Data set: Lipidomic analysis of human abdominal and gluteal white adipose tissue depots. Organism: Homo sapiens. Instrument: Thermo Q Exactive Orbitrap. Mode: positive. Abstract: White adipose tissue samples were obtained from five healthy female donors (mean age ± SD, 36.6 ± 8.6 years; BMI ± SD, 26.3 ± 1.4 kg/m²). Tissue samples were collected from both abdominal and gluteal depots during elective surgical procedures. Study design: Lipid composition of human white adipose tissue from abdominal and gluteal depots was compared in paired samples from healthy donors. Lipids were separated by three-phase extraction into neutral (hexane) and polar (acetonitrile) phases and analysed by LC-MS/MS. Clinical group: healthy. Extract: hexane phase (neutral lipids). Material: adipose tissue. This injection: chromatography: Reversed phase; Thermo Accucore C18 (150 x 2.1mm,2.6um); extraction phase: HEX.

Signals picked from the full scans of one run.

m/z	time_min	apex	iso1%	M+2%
698.5940	31.45	9.4e4	-	-
459.3034	31.45	9.2e4	-	-
310.2381	31.49	9.3e4	-	-
619.3534	31.49	8.9e4	-	-
518.8845	31.49	8.7e4	-	-
685.4372	31.54	2.4e5	-	-
1032.7743	31.54	9.4e4	-	-
832.2426	31.54	8.5e4	-	-
253.1805	31.58	1.8e5	-	-
385.1550	31.58	1.7e5	-	-
606.7883	31.58	1.5e5	-	-
415.2736	31.63	3.5e5	-	-
369.8886	31.63	2.3e5	-	-
700.2558	31.63	1.8e5	-	-
284.9940	31.63	1.7e5	-	-
659.2888	31.63	1.6e5	-	-
604.7914	31.63	1.4e5	-	-
672.7787	31.63	1.3e5	-	-
886.7676	31.63	1.3e5	-	-
299.1475	31.63	9.8e4	-	-
478.9283	31.63	8.4e4	-	-
285.2988	31.67	8.7e4	-	-
429.8444	31.72	9.8e4	-	-
252.2043	31.72	9.7e4	-	-
260.9494	31.72	8.4e4	-	-
699.7976	31.76	1.1e5	-	-
513.4202	31.76	1.0e5	-	-
575.8483	31.76	7.9e4	-	-
429.2620	31.80	1.9e5	-	-
388.2552	31.80	9.9e4	-	-
740.7660	31.85	1.1e5	-	-
682.8075	31.89	3.1e5	-	-
866.7783	31.89	9.5e4	-	-
455.3145	31.94	1.5e5	-	-
333.3006	31.94	1.1e5	-	-
497.4254	31.94	9.3e4	-	-
475.3109	31.94	9.1e4	-	-
472.3645	31.94	8.7e4	-	-
352.8983	31.98	1.2e6	-	-
425.2158	31.98	3.7e5	-	-
625.2385	31.98	2.4e5	-	-
888.7665	31.98	1.9e5	-	-
954.7570	31.98	1.2e5	-	-
518.3708	31.98	1.2e5	-	-
310.2382	31.98	9.9e4	-	-
470.3339	31.98	8.2e4	-	-
385.2356	32.03	1.5e5	-	-
442.3024	32.07	2.1e5	-	-
450.8967	32.07	1.1e5	-	-
373.2957	32.11	1.2e5	-	-
297.2067	32.11	9.3e4	-	-
394.3027	32.16	2.3e5	-	-
820.7799	32.16	1.4e5	-	-
686.4406	32.16	1.3e5	-	-
476.3597	32.16	1.1e5	-	-
464.9125	32.16	1.1e5	-	-
315.2730	32.16	1.0e5	-	-
556.9443	32.16	1.0e5	-	-
422.8827	32.20	5.6e5	-	-
496.4221	32.20	3.3e5	-	-
548.8296	32.20	3.1e5	-	-
616.8171	32.20	2.5e5	-	-
684.8046	32.20	2.1e5	-	-
818.7824	32.20	2.0e5	-	-
489.8771	32.20	1.2e5	-	-
454.2940	32.20	1.2e5	-	-
325.2378	32.20	9.7e4	-	-
363.1721	32.20	9.6e4	-	-
836.7355	32.20	9.3e4	-	-
546.8327	32.25	4.5e5	-	-
469.3304	32.25	2.4e5	-	-
412.8542	32.29	3.8e5	-	-
354.8951	32.29	3.8e5	-	-
421.8894	32.29	1.2e5	-	-
381.2258	32.29	1.2e5	-	-
288.9559	32.29	9.9e4	-	-
615.4868	32.29	9.3e4	-	-
441.2987	32.34	7.1e5	-	-
480.8419	32.34	3.3e5	-	-
284.9107	32.34	2.6e5	-	-
430.2440	32.34	2.0e5	-	-
537.5370	32.34	1.1e5	-	-
393.2996	32.38	8.2e5	-	-
410.8573	32.38	6.0e5	-	-
349.0608	32.38	2.8e5	-	-
251.1641	32.38	1.1e5	-	-
420.9689	32.38	1.1e5	-	-
750.7950	32.43	2.5e5	-	-
569.4348	32.43	1.9e5	53	-
752.7923	32.43	1.8e5	-	-
916.7967	32.43	1.4e5	-	-
439.8728	32.43	1.3e5	-	-
258.2070	32.43	9.8e4	-	-
919.8157	32.43	9.5e4	-	-
507.8607	32.43	9.4e4	-	-
437.8762	32.47	3.5e5	-	-
600.4687	32.47	2.1e5	-	-
335.1260	32.51	1.7e6	21	-
429.2411	32.51	7.4e5	-	-
505.8642	32.51	3.1e5	-	-
573.8516	32.51	2.9e5	-	-
641.8391	32.51	2.2e5	-	-
709.8266	32.51	2.1e5	-	-
391.1081	32.51	1.9e5	-	-
777.8141	32.51	1.8e5	-	-
343.1320	32.51	1.3e5	-	-
425.1355	32.51	1.3e5	-	-
304.3005	32.56	1.7e6	25	-
488.8737	32.56	1.5e6	-	-
326.3787	32.56	1.4e6	27	-
556.8613	32.56	1.3e6	-	-
624.8488	32.56	1.0e6	-	-
692.8363	32.56	1.0e6	-	-
379.9173	32.56	6.5e5	-	-
259.1330	32.56	5.5e5	-	-
490.8706	32.56	4.4e5	-	-
558.8583	32.56	3.9e5	-	-
626.8460	32.56	3.5e5	-	-
332.3318	32.56	3.4e5	-	-
343.2958	32.56	3.2e5	-	-
311.9297	32.56	2.8e5	-	-
340.3581	32.56	2.4e5	-	-
350.9878	32.56	2.3e5	-	-
348.9908	32.56	2.3e5	-	-
311.2580	32.56	2.0e5	-	-
342.3738	32.56	1.7e5	-	-
623.3053	32.56	1.0e5	-	-
383.2049	32.60	1.4e6	21	-
447.9050	32.60	1.1e6	-	-
760.8237	32.60	8.1e5	-	-
270.9783	32.60	8.1e5	-	-
515.8931	32.60	7.8e5	-	-
423.2000	32.60	7.4e5	21	-
583.8806	32.60	7.0e5	-	-
451.2314	32.60	6.8e5	22	-
651.8680	32.60	6.0e5	-	-
828.8113	32.60	6.0e5	-	-
299.1108	32.60	5.7e5	-	-
719.8555	32.60	5.5e5	-	-
787.8429	32.60	4.9e5	-	-
964.7855	32.60	4.2e5	-	-
855.8300	32.60	4.1e5	-	-
896.7996	32.60	4.1e5	-	-
474.9412	32.60	3.9e5	-	-
365.1062	32.60	3.6e5	-	-
542.9288	32.60	3.4e5	-	-
365.2782	32.60	3.2e5	-	-
923.8166	32.60	3.0e5	-	-
694.8336	32.60	2.9e5	-	-
762.8213	32.60	2.7e5	-	-
406.9534	32.60	2.7e5	-	-
417.3464	32.60	2.5e5	-	-
1032.7728	32.60	2.4e5	-	-
991.8049	32.60	2.3e5	-	-
830.8089	32.60	2.1e5	-	-
304.1550	32.60	2.1e5	-	-
261.1109	32.60	1.7e5	-	-
479.2629	32.60	1.6e5	-	-
294.2409	32.60	1.6e5	-	-
651.3365	32.60	1.5e5	-	-
319.2252	32.60	1.5e5	-	-
457.2782	32.60	1.2e5	-	-
289.1787	32.60	1.2e5	-	-
736.8588	32.65	1.3e6	-	-
1110.7901	32.65	1.3e6	-	-
804.8461	32.65	1.3e6	-	-
872.8334	32.65	1.0e6	-	-
256.9626	32.65	1.0e6	-	-
1178.7782	32.65	9.2e5	-	-
378.9010	32.65	8.9e5	-	-
582.8636	32.65	7.4e5	-	-
668.8717	32.65	7.1e5	-	-
273.1679	32.65	7.1e5	-	-
460.9254	32.65	6.2e5	-	-
718.8390	32.65	5.4e5	-	-
528.9132	32.65	5.1e5	-	-
351.1000	32.65	5.0e5	-	-
786.8264	32.65	4.3e5	-	-
596.9005	32.65	3.9e5	-	-
664.8874	32.65	3.7e5	-	-
732.8750	32.65	3.2e5	-	-
392.9377	32.65	3.0e5	-	-
922.8014	32.65	2.8e5	-	-
610.9160	32.65	2.7e5	-	-
678.9036	32.65	2.6e5	-	-
800.8631	32.65	2.6e5	-	-
990.7881	32.65	2.5e5	-	-
284.3318	32.65	2.1e5	-	-
317.1155	32.65	2.0e5	-	-
271.1890	32.65	1.7e5	-	-
257.1369	32.65	1.5e5	-	-
315.1788	32.65	1.4e5	-	-
331.2099	32.65	1.1e5	-	-
300.8960	32.69	1.7e6	-	-
368.8836	32.69	1.5e6	-	-
436.8714	32.69	1.4e6	-	-
446.8887	32.69	1.3e6	-	-
504.8593	32.69	1.2e6	-	-
514.8765	32.69	9.2e5	-	-
572.8469	32.69	8.9e5	-	-
640.8343	32.69	8.3e5	-	-
708.8217	32.69	6.5e5	-	-
650.8515	32.69	5.9e5	-	-
776.8088	32.69	5.5e5	-	-
844.7961	32.69	4.7e5	-	-
912.7827	32.69	4.1e5	-	-
272.9451	32.69	3.9e5	-	-
854.8135	32.69	3.5e5	-	-
980.7704	32.69	2.6e5	-	-
399.1791	32.69	2.3e5	-	-
1048.7588	32.69	2.2e5	-	-
476.9081	32.69	2.0e5	-	-
340.9308	32.69	2.0e5	-	-
261.1314	32.69	1.5e5	-	-
680.8699	32.69	1.2e5	-	-
612.8829	32.74	1.4e5	-	-
255.2200	32.74	8.5e4	-	-
408.9206	32.78	2.4e5	-	-
544.8956	32.78	1.7e5	-	-
816.8458	32.78	1.2e5	-	-
292.1719	32.78	1.0e5	-	-
918.7419	32.78	7.1e4	-	-
575.5051	32.78	5.6e4	-	-
510.8161	32.83	2.2e5	-	-
578.8037	32.83	1.8e5	-	-
646.7904	32.83	1.4e5	-	-
714.7788	32.83	1.3e5	-	-
618.8403	32.83	9.2e4	-	-
782.7664	32.83	8.8e4	-	-
252.1602	32.83	8.5e4	-	-
453.8620	32.83	6.2e4	-	-
293.1749	32.83	4.6e4	-	-
306.8526	32.87	3.9e5	-	-
374.8402	32.87	2.7e5	-	-
442.8282	32.87	2.5e5	-	-
414.8776	32.87	1.4e5	-	-
254.1395	32.87	1.3e5	-	-
482.8654	32.87	1.2e5	-	-
550.8530	32.87	1.1e5	-	-
516.7727	32.87	7.3e4	-	-
682.2315	32.87	6.2e4	-	-
317.8863	32.87	5.6e4	-	-
611.7896	32.87	5.4e4	-	-
837.7758	32.87	4.8e4	-	-
284.8706	32.92	2.9e5	-	-
424.8980	32.92	2.2e5	-	-
346.8894	32.92	1.5e5	-	-
492.8857	32.92	1.5e5	-	-
498.8424	32.92	1.4e5	-	-
404.8204	32.92	1.3e5	-	-
426.8025	32.92	1.2e5	-	-
566.8301	32.92	1.1e5	-	-
708.6472	32.92	9.2e4	-	-
448.7848	32.92	8.3e4	-	-
634.8178	32.92	8.0e4	-	-
601.0504	32.92	7.0e4	-	-
699.8421	32.92	6.9e4	-	-
420.8348	32.92	6.8e4	-	-
629.4009	32.92	6.7e4	-	-
664.6208	32.92	6.2e4	-	-
664.8222	32.92	6.0e4	-	-
690.8347	32.92	5.9e4	-	-
673.4268	32.92	5.9e4	-	-
322.8265	32.92	5.8e4	-	-
640.7736	32.92	5.8e4	-	-
488.8226	32.92	5.7e4	-	-
702.8049	32.92	5.4e4	-	-
664.4207	32.92	4.3e4	-	-
313.2017	32.92	3.8e4	-	-
262.8887	32.97	2.4e5	-	-
430.8546	32.97	2.1e5	-	-
278.9016	32.97	1.6e5	-	-
382.8382	32.97	1.2e5	-	-
352.8460	32.97	1.1e5	-	-
504.7991	32.97	1.0e5	-	-
572.7866	32.97	7.8e4	-	-
630.2337	32.97	6.8e4	-	-
608.2208	32.97	6.6e4	85	-
330.8636	32.97	6.0e4	-	-
593.5456	32.97	6.0e4	77	-
538.8790	32.97	5.7e4	-	-
656.0166	32.97	5.5e4	-	-
578.8703	32.97	5.3e4	-	-
270.9717	32.97	5.1e4	-	-
261.0930	32.97	4.6e4	-	-
505.3944	32.97	4.4e4	-	-
436.8111	33.01	1.4e5	-	-
615.7258	33.01	7.6e4	-	-
544.8361	33.01	6.9e4	-	-
645.0765	33.01	6.0e4	-	-
655.8164	33.01	5.9e4	-	-
630.4015	33.01	5.9e4	-	-
637.7384	33.01	5.8e4	-	-
586.2078	33.01	5.6e4	-	-
673.6270	33.01	5.6e4	-	-
612.8233	33.01	5.2e4	-	-
510.7552	33.01	4.9e4	-	-
717.6532	33.01	4.6e4	-	-
540.7353	33.01	4.4e4	-	-
368.8232	33.06	2.0e5	-	-
346.8412	33.06	1.1e5	-	-
402.9036	33.06	1.1e5	-	-
420.7845	33.06	8.4e4	-	-
408.8608	33.06	7.9e4	-	-
470.8921	33.06	6.7e4	-	-
566.7696	33.06	6.4e4	-	-
623.0631	33.06	6.3e4	-	-
622.8961	33.06	6.1e4	-	-
628.8008	33.06	5.7e4	-	-
700.2438	33.06	5.2e4	-	-
482.8056	33.06	5.1e4	-	-
378.8408	33.06	4.8e4	-	-
414.8176	33.06	4.6e4	-	-
447.8450	33.06	4.0e4	-	-
354.2731	33.06	3.8e4	-	-
761.6798	33.06	3.5e4	-	-
743.8693	33.06	3.4e4	-	-
384.7971	33.06	3.3e4	-	-
476.8485	33.10	8.0e4	-	-
615.5583	33.10	6.7e4	57	-
708.8479	33.10	6.1e4	-	-
338.9118	33.10	6.1e4	-	-
644.9094	33.10	5.9e4	-	-
652.2474	33.10	5.3e4	-	-
700.0427	33.10	4.9e4	-	-
780.6359	33.10	4.6e4	-	-
606.8061	33.10	3.9e4	-	-
634.7570	33.10	3.7e4	-	-
341.8623	33.10	3.7e4	-	-
282.2515	33.10	3.5e4	-	-
398.8026	33.15	7.2e4	-	-
498.7822	33.15	6.5e4	-	-
593.3787	33.15	5.2e4	-	-
381.8993	33.15	4.9e4	-	-
310.8531	33.15	3.6e4	-	-
430.7940	33.19	1.1e5	-	-
300.0249	33.19	6.8e4	-	-
334.9157	33.24	1.2e5	-	-
326.9859	33.24	6.2e4	-	-
532.8624	33.24	4.6e4	-	-
417.8480	33.24	4.4e4	-	-
260.0021	33.24	3.9e4	-	-
529.4310	33.24	3.7e4	-	-
690.7712	33.24	3.5e4	-	-
681.4858	33.24	3.3e4	-	-
464.8745	33.28	8.0e4	-	-
307.9548	33.28	5.7e4	-	-
538.8175	33.28	5.2e4	-	-
280.9939	33.28	4.7e4	-	-
284.9388	33.28	3.9e4	-	-
793.6761	33.28	3.4e4	-	-
338.9249	33.28	2.9e4	-	-
279.0330	33.33	4.8e4	-	-
744.0689	33.33	4.3e4	-	-
741.6450	33.33	3.8e4	-	-
302.1971	33.33	3.4e4	-	-
456.9443	33.37	4.8e4	-	-
376.8719	33.37	4.5e4	-	-
357.9559	33.37	4.2e4	-	-
314.2332	33.37	4.1e4	-	-
313.9113	33.37	4.0e4	-	-
358.2231	33.37	3.7e4	-	-
579.0374	33.42	6.1e4	-	-
403.8328	33.42	6.0e4	-	-
546.8661	33.42	4.1e4	-	-
542.4434	33.42	3.5e4	-	-
461.3672	33.42	3.2e4	-	-
374.2547	33.42	3.1e4	-	-
347.8994	33.46	4.5e4	-	-
624.5208	33.46	3.4e4	-	-
616.7666	33.51	3.7e4	-	-
766.6206	33.51	3.2e4	-	-
348.9331	33.55	6.1e4	-	-
348.9202	33.55	4.9e4	-	-
486.8085	33.55	4.3e4	-	-
527.8351	33.55	3.5e4	-	-
340.2125	33.55	3.4e4	-	-
469.3541	33.55	3.3e4	-	-
367.9647	33.60	6.5e4	-	-
292.9429	33.60	5.7e4	-	-
370.9156	33.60	3.7e4	-	-
501.3996	33.60	3.2e4	-	-
274.9757	33.65	5.3e4	-	-
496.8240	33.65	3.8e4	-	-
726.2578	33.69	4.8e4	-	-
300.2623	33.69	4.0e4	-	-
325.9175	33.69	3.4e4	-	-
542.8234	33.73	5.0e4	-	-
459.8478	33.73	4.1e4	-	-
410.9513	33.73	3.8e4	-	-
684.7535	33.73	3.5e4	-	-
614.5033	33.78	4.6e4	-	-
678.7977	33.78	3.8e4	-	-
836.7362	33.78	3.5e4	-	-
299.8955	33.83	3.8e4	-	-
508.3698	33.83	3.2e4	-	-
391.3260	33.87	2.9e4	-	-
316.1551	33.91	3.7e4	-	-
552.3948	33.91	3.5e4	-	-
310.2236	33.91	3.5e4	-	-
